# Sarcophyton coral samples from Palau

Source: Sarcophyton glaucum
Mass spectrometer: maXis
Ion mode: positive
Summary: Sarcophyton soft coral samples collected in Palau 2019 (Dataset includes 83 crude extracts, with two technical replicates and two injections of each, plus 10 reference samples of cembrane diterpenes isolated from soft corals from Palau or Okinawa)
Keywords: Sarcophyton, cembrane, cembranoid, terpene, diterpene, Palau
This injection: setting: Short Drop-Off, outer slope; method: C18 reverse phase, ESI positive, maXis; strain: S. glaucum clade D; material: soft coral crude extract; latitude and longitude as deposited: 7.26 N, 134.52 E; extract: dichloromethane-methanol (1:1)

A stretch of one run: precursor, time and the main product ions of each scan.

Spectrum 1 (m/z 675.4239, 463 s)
[327.1832 199] | [339.1829 409] | [341.2003 955] | [342.2052 215] | [343.2149 224] | [355.1789 438] | [356.1857 223] | [357.1954 481] | [359.2107 599] | [371.1751 325] | [373.1896 291] | [672.4271 268] | [673.4144 1000] | [675.4266 968]

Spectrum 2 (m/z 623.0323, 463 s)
[331.9442 68] | [351.9506 61] | [393.9637 160] | [395.9615 43] | [413.9722 102] | [415.9679 111] | [455.9828 169] | [457.9793 69] | [475.9896 189] | [477.9857 281] | [540.0035 795] | [541.0065 87] | [558.0161 236] | [623.0308 1000]

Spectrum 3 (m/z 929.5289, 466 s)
[104.0794 6] | [184.0534 7] | [337.1697 16] | [347.0892 7] | [491.2544 9] | [566.5480 14] | [653.3149 58] | [654.3184 22] | [655.3240 7] | [679.3311 44] | [680.3370 11] | [767.4763 13] | [768.4834 8] | [929.5298 1000]

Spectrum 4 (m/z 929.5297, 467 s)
[177.0706 25] | [184.0544 58] | [313.2621 24] | [333.2319 27] | [337.1658 26] | [451.2494 34] | [566.5547 40] | [567.5615 29] | [653.3223 54] | [679.3267 32] | [927.5553 24] | [927.6049 27] | [927.7227 31] | [929.5307 1000]

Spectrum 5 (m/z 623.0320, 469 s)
[331.9448 96] | [339.1838 112] | [351.9516 60] | [393.9627 174] | [413.9719 129] | [415.9672 113] | [455.9808 129] | [475.9896 185] | [477.9860 272] | [540.0034 810] | [541.0092 91] | [558.0136 237] | [581.4304 132] | [623.0314 1000]

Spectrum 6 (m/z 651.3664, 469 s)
[133.0774 43] | [135.0961 39] | [147.0961 43] | [159.0961 37] | [191.0881 43] | [283.1913 37] | [337.1677 1000] | [338.1705 207] | [339.1815 82] | [355.1803 91] | [367.1776 56] | [523.5244 99] | [648.4501 53] | [649.4155 54]

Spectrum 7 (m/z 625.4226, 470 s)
[393.9655 33] | [413.9686 21] | [455.9838 24] | [475.9896 27] | [477.9855 42] | [540.0045 123] | [541.0066 20] | [558.0148 42] | [622.0285 1000] | [623.0320 243] | [625.4215 46]

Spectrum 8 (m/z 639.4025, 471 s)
[323.1894 34] | [325.2042 1000] | [326.2075 223] | [327.2104 21] | [639.4019 146]

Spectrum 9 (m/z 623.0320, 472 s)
[331.9437 81] | [351.9513 54] | [393.9641 159] | [413.9691 103] | [415.9667 113] | [455.9834 127] | [457.9774 44] | [475.9896 159] | [477.9870 292] | [540.0040 806] | [541.0085 68] | [558.0146 263] | [621.3902 78] | [623.0314 1000]

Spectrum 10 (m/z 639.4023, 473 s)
[323.1889 272] | [324.1943 108] | [325.2047 1000] | [326.2073 218] | [327.2141 31] | [337.1700 35] | [338.1748 31] | [339.1823 42] | [341.2027 39] | [353.1635 25] | [500.4790 50] | [518.4888 35] | [637.3873 58] | [639.4018 234]

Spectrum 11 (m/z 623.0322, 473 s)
[331.9453 81] | [339.1821 54] | [351.9512 62] | [393.9643 140] | [413.9725 117] | [415.9674 82] | [455.9832 137] | [475.9908 140] | [477.9857 288] | [540.0029 781] | [541.0078 90] | [558.0142 257] | [621.3932 95] | [623.0326 1000]

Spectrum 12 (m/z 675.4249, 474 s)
[339.1830 292] | [340.1872 158] | [341.2000 1000] | [342.2039 341] | [343.2148 348] | [355.1797 299] | [355.2147 121] | [357.1952 263] | [359.2119 296] | [371.1768 272] | [373.1917 123] | [672.4034 122] | [673.4135 424] | [675.4261 382]
